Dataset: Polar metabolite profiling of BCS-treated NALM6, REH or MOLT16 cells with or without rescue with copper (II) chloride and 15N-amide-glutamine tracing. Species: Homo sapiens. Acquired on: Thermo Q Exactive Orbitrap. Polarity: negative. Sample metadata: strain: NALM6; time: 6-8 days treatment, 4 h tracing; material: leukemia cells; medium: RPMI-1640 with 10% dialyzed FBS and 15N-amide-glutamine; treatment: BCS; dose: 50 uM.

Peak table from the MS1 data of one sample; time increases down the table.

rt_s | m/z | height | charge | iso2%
448 | 233.982 | 4.1e5 | - | -
448 | 379.979 | 3.8e5 | - | -
448 | 232.975 | 3.6e5 | - | -
448 | 242.983 | 3.5e5 | - | -
448 | 408.048 | 3.4e5 | - | -
448 | 245.016 | 3.4e5 | - | -
448 | 378.971 | 3.4e5 | - | -
448 | 366.971 | 2.8e5 | - | -
448 | 594.983 | 2.7e5 | - | -
448 | 335.045 | 2.3e5 | - | -
448 | 608.975 | 2.2e5 | 1 | -
448 | 349.023 | 2.2e5 | - | -
448 | 555.021 | 2.2e5 | - | -
448 | 227.006 | 2.0e5 | - | -
448 | 362.043 | 1.8e5 | - | -
448 | 372.959 | 1.6e5 | - | -
449 | 126.907 | 5.8e5 | - | -
449 | 193.025 | 4.1e5 | - | -
449 | 219.052 | 2.8e5 | - | -
450 | 190.095 | 2.7e6 | - | -
450 | 180.068 | 2.4e6 | 1 | -
450 | 461.075 | 2.3e6 | - | -
450 | 289.030 | 1.6e6 | 1 | 6
450 | 265.057 | 1.6e6 | - | -
450 | 304.036 | 1.5e6 | - | -
450 | 242.029 | 1.2e6 | 1 | 6
450 | 397.041 | 1.1e6 | 1 | -
450 | 460.079 | 5.4e5 | - | -
450 | 245.040 | 4.6e5 | 1 | -
450 | 242.177 | 2.8e5 | 1 | -
450 | 487.095 | 2.6e5 | 1 | -
450 | 228.997 | 2.4e5 | - | -
450 | 152.037 | 1.9e5 | - | -
450 | 114.021 | 1.8e5 | - | -
450 | 317.052 | 1.8e5 | - | -
453 | 220.036 | 4.1e5 | - | -
454 | 189.092 | 1.7e5 | - | -
456 | 75.009 | 1.9e6 | - | -
456 | 350.976 | 1.1e6 | 1 | -
456 | 106.042 | 5.3e5 | - | -
456 | 531.117 | 5.1e5 | 1 | -
456 | 453.090 | 4.6e5 | 1 | -
456 | 275.042 | 4.0e5 | - | -
456 | 355.053 | 2.0e5 | - | -
456 | 174.042 | 1.8e5 | - | -
456 | 105.024 | 1.7e5 | - | -
457 | 245.972 | 9.6e5 | - | -
457 | 625.951 | 7.2e5 | - | -
457 | 410.961 | 4.9e5 | - | -
457 | 277.944 | 3.8e5 | - | -
457 | 593.961 | 3.8e5 | - | -
457 | 80.965 | 1.4e6 | - | -
457 | 106.024 | 9.3e5 | - | -
457 | 107.025 | 2.7e5 | - | -
457 | 221.037 | 1.6e5 | - | -
459 | 136.042 | 2.3e5 | - | -
459 | 185.113 | 1.7e5 | - | -
460 | 375.075 | 2.8e6 | 1 | 3
460 | 304.036 | 2.2e6 | - | -
460 | 320.044 | 2.1e6 | 1 | 8
460 | 99.009 | 1.5e6 | - | -
460 | 790.939 | 8.7e5 | 1 | -
460 | 374.078 | 7.6e5 | - | -
460 | 233.048 | 6.8e5 | 1 | -
460 | 112.990 | 6.8e5 | - | -
460 | 277.038 | 6.2e5 | - | -
460 | 189.023 | 5.9e5 | - | -
460 | 293.052 | 5.8e5 | - | -
460 | 323.043 | 5.5e5 | - | -
460 | 319.047 | 5.3e5 | - | -
460 | 462.079 | 4.3e5 | - | -
460 | 297.047 | 3.4e5 | - | -
460 | 168.014 | 2.9e5 | - | -
460 | 215.021 | 2.9e5 | - | -
460 | 253.003 | 2.8e5 | - | -
460 | 131.017 | 2.5e5 | - | -
460 | 193.025 | 2.1e5 | - | -
460 | 381.990 | 1.9e5 | - | -
460 | 458.903 | 1.6e5 | - | -
460 | 469.085 | 1.6e5 | - | -
462 | 479.085 | 3.4e5 | - | -
462 | 475.090 | 2.6e5 | - | -
462 | 162.042 | 1.3e6 | - | -
462 | 167.006 | 1.2e6 | - | -
462 | 209.031 | 8.9e5 | - | -
462 | 476.086 | 8.6e5 | 1 | 12
462 | 118.016 | 7.1e5 | - | -
462 | 71.014 | 5.0e5 | - | -
462 | 189.053 | 4.0e5 | - | -
462 | 365.036 | 3.7e5 | 1 | -
462 | 113.026 | 3.6e5 | - | -
462 | 166.056 | 3.0e5 | - | -
462 | 102.020 | 2.6e5 | - | -
462 | 183.031 | 2.3e5 | - | -
462 | 214.037 | 2.3e5 | - | -
462 | 474.088 | 1.7e5 | - | -
462 | 72.993 | 1.6e5 | - | -
462 | 144.032 | 1.6e5 | - | -
462 | 125.026 | 1.6e5 | - | -
462 | 256.237 | 1.5e5 | - | -
463 | 151.998 | 2.6e5 | - | -
463 | 275.022 | 2.4e5 | - | -
463 | 105.017 | 1.6e5 | - | -
466 | 303.975 | 2.6e5 | - | -
466 | 273.977 | 2.4e5 | - | -
468 | 323.063 | 2.2e6 | 1 | 3
468 | 257.031 | 1.5e6 | 1 | -
468 | 112.990 | 6.8e5 | - | -
468 | 398.058 | 6.3e5 | 1 | -
468 | 419.066 | 4.6e5 | 1 | -
468 | 132.032 | 2.4e5 | - | -
468 | 425.058 | 2.4e5 | - | -
468 | 286.920 | 2.3e5 | - | -
468 | 575.107 | 2.2e5 | 1 | -
468 | 437.075 | 1.9e5 | - | -
468 | 286.057 | 1.7e5 | - | -
468 | 449.058 | 1.6e5 | - | -
469 | 245.972 | 1.9e5 | - | -
469 | 192.053 | 5.6e5 | - | -
469 | 131.019 | 5.1e5 | - | -
469 | 74.025 | 3.7e5 | - | -
469 | 100.041 | 3.5e5 | - | -
469 | 91.022 | 3.4e5 | - | -
469 | 135.947 | 2.2e5 | - | -
469 | 225.042 | 2.0e5 | - | -
471 | 259.046 | 7.1e5 | 1 | -
471 | 112.990 | 6.4e5 | - | -
471 | 294.084 | 2.4e5 | - | -
474 | 406.044 | 1.7e6 | 1 | 16
474 | 390.050 | 1.6e6 | - | -
474 | 390.037 | 8.9e5 | - | -
474 | 409.044 | 8.9e5 | 1 | -
474 | 505.066 | 5.6e5 | - | -
474 | 304.049 | 4.5e5 | - | -
474 | 381.032 | 4.2e5 | 1 | -
474 | 401.058 | 4.1e5 | - | -
474 | 249.043 | 2.7e5 | - | -
474 | 504.083 | 2.6e5 | - | -
474 | 523.076 | 2.5e5 | - | -
474 | 424.055 | 2.3e5 | - | -
474 | 229.036 | 2.2e5 | - | -
474 | 373.022 | 1.9e5 | - | -
474 | 372.972 | 1.8e5 | - | -
474 | 263.042 | 1.7e5 | - | -
474 | 303.052 | 1.7e5 | - | -
474 | 245.031 | 1.6e5 | - | -
474 | 157.016 | 1.6e5 | - | -
475 | 131.019 | 5.9e5 | - | -
477 | 212.076 | 1.1e6 | - | -
477 | 165.021 | 3.7e5 | - | -
477 | 81.046 | 3.1e5 | - | -
477 | 410.960 | 3.0e5 | - | -
477 | 404.046 | 2.3e5 | - | -
477 | 99.020 | 1.9e5 | - | -
477 | 199.172 | 1.8e5 | - | -
477 | 219.176 | 1.7e5 | - | -
478 | 245.972 | 2.7e5 | - | -
478 | 262.057 | 2.6e5 | - | -
478 | 403.061 | 1.4e6 | 1 | 22
478 | 382.064 | 8.8e5 | 1 | -
478 | 381.079 | 6.1e5 | 1 | -
478 | 305.052 | 4.5e5 | - | -
478 | 98.025 | 4.4e5 | - | -
478 | 234.063 | 4.0e5 | - | -
478 | 151.998 | 3.8e5 | - | -
478 | 294.994 | 3.6e5 | - | -
478 | 364.053 | 3.1e5 | - | -
478 | 616.087 | 2.8e5 | - | -
478 | 207.031 | 1.6e5 | - | -
480 | 130.024 | 3.5e5 | - | -
481 | 362.054 | 2.8e6 | 1 | -
481 | 477.070 | 1.7e6 | 1 | -
481 | 433.080 | 1.4e6 | 1 | -
481 | 586.993 | 1.3e6 | - | -
481 | 375.038 | 1.2e6 | - | -
481 | 308.982 | 1.2e6 | - | -
481 | 276.041 | 1.2e6 | - | -
481 | 201.042 | 1.1e6 | - | -
481 | 291.054 | 1.1e6 | - | -
481 | 377.053 | 1.0e6 | - | -
481 | 790.939 | 1.0e6 | - | -
481 | 229.977 | 7.6e5 | 1 | -
481 | 243.052 | 7.5e5 | 1 | -
481 | 361.058 | 7.5e5 | - | -
481 | 380.065 | 7.4e5 | - | -
481 | 331.049 | 7.1e5 | - | -
481 | 155.994 | 6.5e5 | - | -
481 | 333.028 | 6.0e5 | - | -
481 | 141.021 | 5.8e5 | - | -
481 | 233.048 | 5.4e5 | - | -
481 | 336.075 | 5.3e5 | 1 | -
481 | 405.048 | 5.1e5 | - | -
481 | 625.950 | 4.8e5 | - | -
481 | 408.060 | 4.2e5 | 1 | 25
481 | 422.004 | 4.1e5 | - | -
481 | 389.054 | 4.1e5 | - | -
481 | 495.080 | 4.0e5 | - | -
481 | 249.043 | 3.9e5 | - | -
481 | 303.037 | 3.8e5 | - | -
481 | 334.059 | 3.8e5 | - | -
481 | 323.044 | 3.8e5 | - | -
481 | 403.033 | 3.8e5 | - | -
481 | 432.083 | 3.7e5 | - | -
481 | 159.031 | 3.5e5 | - | -
481 | 476.072 | 3.4e5 | - | -
481 | 332.044 | 3.3e5 | - | -
481 | 409.026 | 3.3e5 | - | -
481 | 319.048 | 3.2e5 | - | -
481 | 293.176 | 3.1e5 | - | -
481 | 584.978 | 3.1e5 | - | -
481 | 345.028 | 3.1e5 | - | -
481 | 379.033 | 3.0e5 | - | -
481 | 325.999 | 3.0e5 | - | -
481 | 318.064 | 3.0e5 | - | -
481 | 232.047 | 2.9e5 | - | -
481 | 449.076 | 2.9e5 | - | -
481 | 379.068 | 2.8e5 | - | -
481 | 346.079 | 2.6e5 | - | -
481 | 391.052 | 2.4e5 | - | -
481 | 350.054 | 2.4e5 | - | -
481 | 374.042 | 2.4e5 | - | -
481 | 407.064 | 2.3e5 | - | -
481 | 395.172 | 2.3e5 | - | -
481 | 364.069 | 2.2e5 | - | -
481 | 351.038 | 2.2e5 | - | -
481 | 348.039 | 2.2e5 | - | -
481 | 247.064 | 2.1e5 | - | -
481 | 131.037 | 2.1e5 | - | -
481 | 393.050 | 2.1e5 | - | -
481 | 317.033 | 2.0e5 | - | -
481 | 578.932 | 2.0e5 | - | -
481 | 458.903 | 1.9e5 | - | -
481 | 100.987 | 1.8e5 | - | -
481 | 247.027 | 1.8e5 | - | -
481 | 360.072 | 1.8e5 | - | -
481 | 330.053 | 1.8e5 | - | -
481 | 251.998 | 1.8e5 | - | -
481 | 376.033 | 1.8e5 | - | -
481 | 347.043 | 1.8e5 | - | -
481 | 377.073 | 1.7e5 | - | -
481 | 286.920 | 1.7e5 | - | -
481 | 217.017 | 1.6e5 | - | -
481 | 373.022 | 1.6e5 | - | -
481 | 164.058 | 1.6e5 | - | -
481 | 183.014 | 1.6e5 | - | -
481 | 437.075 | 1.6e5 | - | -
481 | 506.069 | 1.6e5 | - | -
481 | 173.027 | 1.6e5 | - | -
481 | 431.064 | 1.6e5 | - | -
482 | 229.987 | 9.5e5 | - | -
482 | 275.980 | 1.9e5 | - | -
483 | 99.009 | 1.2e6 | - | -
483 | 87.009 | 1.1e6 | - | -
483 | 350.976 | 1.1e6 | 1 | 9
483 | 245.972 | 9.1e5 | 1 | -
483 | 218.032 | 7.0e5 | - | -
483 | 189.005 | 5.4e5 | - | -
483 | 86.025 | 4.7e5 | - | -
483 | 277.944 | 4.5e5 | - | -
483 | 110.026 | 3.8e5 | - | -
483 | 410.960 | 3.3e5 | - | -
483 | 290.057 | 3.3e5 | - | -
483 | 185.988 | 2.7e5 | - | -
483 | 273.977 | 2.2e5 | - | -
483 | 204.052 | 2.0e5 | - | -
483 | 303.975 | 1.7e5 | - | -
486 | 355.053 | 1.9e6 | - | -
486 | 327.058 | 1.3e6 | - | -
486 | 128.001 | 5.5e5 | - | -
486 | 106.997 | 5.5e5 | - | -
486 | 76.970 | 4.9e5 | - | -
486 | 104.008 | 4.9e5 | - | -
486 | 95.980 | 3.7e5 | - | -
486 | 160.027 | 2.1e5 | - | -
486 | 354.068 | 1.6e5 | - | -
486 | 353.037 | 1.6e5 | - | -
487 | 291.054 | 2.0e6 | 1 | -
487 | 365.993 | 1.4e6 | 1 | -
487 | 276.988 | 7.1e5 | - | -
487 | 376.051 | 7.0e5 | - | -
487 | 290.057 | 4.5e5 | - | -
487 | 260.994 | 4.2e5 | - | -
487 | 336.063 | 3.9e5 | - | -
487 | 247.064 | 3.4e5 | - | -
487 | 263.059 | 3.1e5 | - | -
487 | 229.959 | 3.0e5 | - | -
487 | 266.999 | 2.8e5 | - | -
487 | 222.063 | 2.7e5 | - | -
487 | 402.992 | 2.3e5 | - | -
487 | 403.556 | 2.1e5 | - | -
487 | 625.950 | 2.1e5 | - | -
487 | 231.033 | 2.1e5 | - | -
487 | 397.006 | 1.8e5 | - | -
487 | 152.037 | 1.7e5 | - | -
487 | 261.949 | 1.7e5 | - | -
487 | 394.931 | 1.6e5 | - | -
492 | 291.054 | 1.8e6 | 1 | -
492 | 277.038 | 1.1e6 | - | -
492 | 365.084 | 8.8e5 | - | -
492 | 373.071 | 7.2e5 | 1 | -
492 | 367.069 | 6.8e5 | 1 | -
492 | 112.990 | 5.7e5 | - | -
492 | 305.033 | 5.0e5 | - | -
492 | 353.090 | 4.6e5 | 1 | -
492 | 335.065 | 4.6e5 | - | -
492 | 290.057 | 4.0e5 | - | -
492 | 335.027 | 3.6e5 | - | -
492 | 247.064 | 3.0e5 | - | -
492 | 276.041 | 2.5e5 | - | -
492 | 335.060 | 2.5e5 | - | -
492 | 333.028 | 2.3e5 | - | -
492 | 393.080 | 2.2e5 | - | -
492 | 246.063 | 2.0e5 | - | -
492 | 136.042 | 1.9e5 | - | -
492 | 372.074 | 1.7e5 | - | -
492 | 366.073 | 1.6e5 | - | -
492 | 231.032 | 1.6e5 | - | -
493 | 85.030 | 5.4e5 | - | -
493 | 76.970 | 5.2e5 | - | -
493 | 83.014 | 3.3e5 | - | -
495 | 96.970 | 1.3e6 | - | -
495 | 350.976 | 4.5e5 | 1 | -
495 | 106.997 | 3.9e5 | - | -
495 | 95.980 | 3.8e5 | - | -
495 | 131.020 | 2.9e5 | - | -
495 | 102.020 | 2.3e5 | - | -
496 | 138.987 | 1.2e6 | - | -
496 | 258.985 | 8.9e5 | - | -
496 | 245.972 | 6.3e5 | - | -
496 | 162.971 | 6.0e5 | - | -
496 | 229.987 | 4.8e5 | - | -
496 | 258.024 | 1.6e5 | - | -
497 | 369.014 | 2.6e6 | 1 | -
497 | 339.074 | 2.5e6 | 1 | -
497 | 291.053 | 2.3e6 | 1 | -
497 | 211.002 | 1.9e6 | - | -
497 | 195.052 | 1.6e6 | - | -
497 | 181.073 | 1.6e6 | - | -
497 | 313.024 | 1.5e6 | - | -
497 | 349.040 | 1.5e6 | - | -
497 | 154.016 | 1.5e6 | - | -
497 | 262.062 | 1.4e6 | 1 | 37
497 | 487.041 | 7.4e5 | 1 | -
497 | 323.008 | 7.2e5 | - | -
497 | 338.078 | 6.9e5 | - | -
497 | 349.015 | 6.8e5 | - | -
497 | 365.053 | 6.6e5 | 1 | -
497 | 293.069 | 6.5e5 | - | -
497 | 249.043 | 6.4e5 | - | -
497 | 351.012 | 6.1e5 | - | -
497 | 418.996 | 5.9e5 | - | -
497 | 290.057 | 5.8e5 | - | -
497 | 247.027 | 5.2e5 | - | -
497 | 155.994 | 5.2e5 | - | -
497 | 515.035 | 5.0e5 | - | -
497 | 446.991 | 4.9e5 | 1 | -
497 | 371.029 | 4.8e5 | - | -
497 | 790.939 | 4.4e5 | - | -
497 | 376.050 | 4.1e5 | - | -
497 | 345.075 | 3.8e5 | - | -
497 | 260.993 | 3.5e5 | 1 | -
497 | 325.096 | 3.5e5 | - | -
497 | 351.055 | 3.3e5 | - | -
497 | 350.054 | 3.2e5 | - | -
497 | 449.075 | 3.0e5 | - | -
497 | 229.959 | 2.9e5 | - | -
497 | 85.010 | 2.7e5 | - | -
497 | 323.043 | 2.7e5 | - | -
497 | 391.002 | 2.6e5 | - | -
497 | 231.032 | 2.6e5 | - | -
497 | 234.063 | 2.5e5 | - | -
497 | 325.059 | 2.5e5 | - | -
497 | 122.026 | 2.5e5 | - | -
497 | 76.764 | 2.4e5 | - | -
497 | 288.976 | 2.4e5 | - | -
497 | 243.052 | 2.4e5 | - | -
497 | 247.064 | 2.4e5 | - | -
497 | 239.005 | 2.3e5 | - | -
497 | 141.021 | 2.3e5 | - | -
497 | 377.035 | 2.3e5 | - | -
497 | 233.048 | 2.2e5 | - | -
497 | 185.970 | 2.2e5 | - | -
497 | 219.052 | 2.2e5 | - | -
497 | 353.019 | 2.1e5 | - | -
497 | 347.043 | 1.9e5 | - | -
497 | 135.947 | 1.8e5 | - | -
497 | 176.058 | 1.8e5 | - | -
497 | 295.013 | 1.8e5 | - | -
497 | 364.057 | 1.7e5 | - | -
497 | 375.086 | 1.6e5 | - | -
497 | 177.041 | 1.6e5 | - | -
499 | 320.998 | 2.3e6 | 1 | 8
499 | 316.991 | 1.1e6 | 1 | 7
499 | 353.053 | 7.1e5 | - | -
499 | 459.046 | 4.3e5 | - | -
499 | 343.034 | 2.5e5 | - | -
499 | 394.009 | 2.4e5 | - | -
499 | 305.025 | 2.4e5 | - | -
499 | 352.058 | 1.6e5 | - | -
499 | 101.025 | 2.8e6 | - | -
